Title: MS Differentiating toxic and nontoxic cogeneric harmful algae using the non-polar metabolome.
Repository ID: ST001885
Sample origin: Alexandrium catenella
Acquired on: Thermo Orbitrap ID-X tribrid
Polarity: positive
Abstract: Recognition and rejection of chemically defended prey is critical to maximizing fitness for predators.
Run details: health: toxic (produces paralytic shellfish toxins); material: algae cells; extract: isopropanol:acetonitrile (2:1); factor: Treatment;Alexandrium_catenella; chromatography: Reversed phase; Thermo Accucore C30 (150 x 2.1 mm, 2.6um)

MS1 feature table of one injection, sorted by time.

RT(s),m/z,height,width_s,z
165,621.311,3.0e6,3,1
165,722.431,2.5e6,3,1
165,739.606,2.1e6,2,-
165,764.606,1.5e6,3,-
165,402.339,1.4e6,2,-
165,759.651,1.3e6,2,-
165,359.316,1.0e6,3,-
165,714.552,9.0e5,3,1
165,376.342,8.3e5,2,-
165,647.450,6.5e5,2,1
165,702.552,6.2e5,3,1
165,660.462,5.8e5,3,1
165,341.305,5.5e5,3,-
165,758.578,5.2e5,4,-
165,436.400,4.6e5,3,-
165,764.568,4.4e5,5,-
165,427.195,4.2e5,3,-
165,396.347,1.6e6,4,1
165,1150.795,1.6e6,2,1
165,578.445,1.5e6,3,1
165,772.500,1.1e6,4,1
165,850.604,9.5e5,4,1
165,680.531,4.4e5,5,1
165,441.355,4.3e5,2,-
166,732.541,1.6e6,4,1
166,587.410,5.0e5,4,-
167,868.594,2.6e6,3,1
167,767.474,2.4e6,4,1
167,850.560,2.0e6,4,1
167,173.448,9.0e5,10,-
167,904.524,8.8e5,4,1
167,878.636,7.7e5,5,-
167,879.639,7.0e5,3,-
167,749.463,5.3e5,4,-
167,778.290,5.1e5,3,-
167,790.784,4.3e5,4,-
167,622.447,4.0e5,4,-
167,1741.050,4.6e6,3,1
167,854.578,2.8e6,3,1
167,811.511,2.6e6,4,1
167,810.496,1.6e6,4,1
167,848.625,1.4e6,4,1
167,173.449,1.4e6,4,-
167,830.542,6.2e5,4,-
167,809.500,4.3e5,4,-
167,1850.662,4.1e5,3,-
167,936.654,3.8e5,6,-
168,794.556,1.5e6,4,1
168,1520.943,1.2e6,3,1
168,880.688,7.7e5,4,-
168,842.599,7.0e5,3,1
168,819.608,6.9e5,5,-
168,1002.615,5.7e5,3,1
168,642.494,5.2e5,6,1
169,956.682,3.8e6,4,1
169,728.567,3.8e6,3,1
169,756.541,3.5e6,3,1
169,979.539,1.3e6,6,1
169,805.429,8.8e5,6,1
169,810.515,5.9e5,4,-
169,392.373,4.9e5,2,-
169,1746.005,4.9e5,4,-
169,896.601,4.7e5,3,-
169,834.588,3.5e6,4,1
169,416.373,2.4e6,3,1
169,598.468,1.7e6,4,1
169,800.567,1.2e6,4,1
169,854.508,7.9e5,4,1
169,886.583,5.7e5,7,1
169,458.421,5.7e5,4,-
169,807.561,5.6e5,3,-
169,367.336,4.0e5,2,-
169,472.436,3.9e5,3,-
170,436.342,2.0e6,3,1
170,786.551,1.5e6,3,1
170,934.641,1.5e6,3,1
170,360.326,1.3e6,3,-
170,478.389,1.1e6,3,-
170,950.584,8.9e5,3,1
170,894.667,7.6e5,3,1
170,492.405,7.1e5,3,-
170,806.557,6.1e5,3,-
170,636.505,4.5e5,4,1
170,847.554,3.9e5,3,-
170,425.447,4.4e5,2,-
171,874.640,1.5e6,4,-
171,1744.069,8.3e5,2,-
171,864.575,6.3e5,4,1
171,596.223,4.9e5,3,-
171,784.573,2.9e6,4,1
171,868.651,1.7e6,4,1
171,850.583,1.6e6,4,1
171,940.651,8.5e5,4,1
171,774.516,7.9e5,4,-
171,831.618,7.6e5,4,-
171,550.468,7.4e5,3,-
171,775.519,6.9e5,3,-
171,898.662,6.2e5,6,1
171,463.378,6.1e5,2,-
171,1200.850,4.7e5,3,1
171,1940.120,4.7e5,4,-
171,588.484,3.9e5,3,-
171,1003.599,3.8e5,6,-
172,988.664,1.7e6,4,1
172,574.468,1.2e6,3,-
172,762.552,8.5e5,4,1
172,609.487,6.9e5,4,-
172,595.460,4.8e5,4,-
172,1761.126,4.2e5,3,-
172,1745.080,4.6e6,4,1
172,1004.630,3.7e6,6,1
172,1554.996,3.5e6,3,1
172,607.436,2.7e6,4,1
172,1559.952,1.8e6,4,1
172,333.242,1.7e6,4,1
172,635.467,1.4e6,3,1
172,1585.079,9.3e5,3,1
172,1377.968,8.1e5,3,1
172,173.449,7.9e5,4,-
172,939.675,5.6e5,4,1
172,870.609,5.3e5,4,1
173,1568.053,3.1e6,4,1
173,750.552,2.6e6,4,1
173,340.357,1.9e6,4,1
173,769.489,8.2e5,4,1
173,1002.596,7.9e5,6,-
173,827.542,4.9e5,3,-
173,766.583,4.5e5,4,-
174,744.541,2.2e6,3,1
174,988.599,9.0e5,3,-
174,856.594,7.8e5,4,1
174,1046.678,7.3e5,5,1
174,990.660,5.7e5,6,-
174,1060.693,5.3e5,4,1
174,938.672,5.0e5,6,-
174,906.578,4.1e5,2,-
174,437.483,3.5e6,4,1
174,594.456,1.3e6,4,-
174,850.560,1.1e6,10,-
174,888.599,9.2e5,4,-
174,676.492,8.8e5,4,1
174,1941.124,6.8e5,5,1
174,1750.035,6.7e5,6,1
174,732.562,6.6e5,4,-
174,754.604,6.4e5,3,1
174,802.583,6.2e5,6,1
175,880.651,4.6e6,3,1
175,818.605,3.0e6,3,1
175,824.523,2.3e6,3,1
175,776.568,2.3e6,3,1
175,1000.599,1.7e6,3,1
175,975.667,9.9e5,4,-
175,830.578,6.6e5,3,-
175,908.625,6.1e5,3,-
175,974.649,4.4e5,4,-
175,1739.057,4.9e5,2,-
175,840.641,4.3e5,4,1
175,614.443,3.8e5,7,-
175,900.568,3.8e5,3,1
176,772.572,1.2e6,3,1
176,952.599,8.6e5,4,1
176,416.373,8.3e5,6,1
176,826.583,5.7e5,2,1
176,952.687,1.3e6,4,1
176,436.342,1.1e6,6,1
176,478.389,5.6e5,9,-
177,875.636,2.1e6,4,1
177,932.602,7.5e5,4,1
177,785.448,4.8e5,3,1
177,936.656,4.6e5,6,-
177,796.615,1.4e6,4,1
177,414.442,1.1e6,4,1
177,413.421,1.1e6,4,1
177,759.661,1.0e6,6,1
177,506.442,1.0e6,3,1
177,937.557,7.7e5,3,1
177,960.633,6.2e5,3,1
177,896.682,5.1e5,5,1
178,391.366,1.8e6,3,1
178,871.620,1.4e6,4,1
178,710.578,1.1e6,3,1
178,759.743,9.5e5,3,1
178,442.473,6.4e5,4,1
178,846.609,4.9e5,4,1
178,413.266,4.6e5,4,-
178,793.487,4.5e5,3,1
178,492.405,4.0e5,7,1
179,836.604,3.3e6,4,1
179,788.531,1.6e6,4,1
180,726.552,7.3e5,6,1
180,1228.705,4.6e5,5,1
180,720.541,1.9e6,4,1
180,1163.881,1.6e6,3,1
180,706.719,1.1e6,4,1
180,852.599,8.6e5,4,1
180,795.505,6.5e5,3,-
180,833.460,4.5e5,4,1
181,771.589,3.8e6,3,1
181,1002.615,3.4e6,4,1
181,752.568,3.1e6,3,1
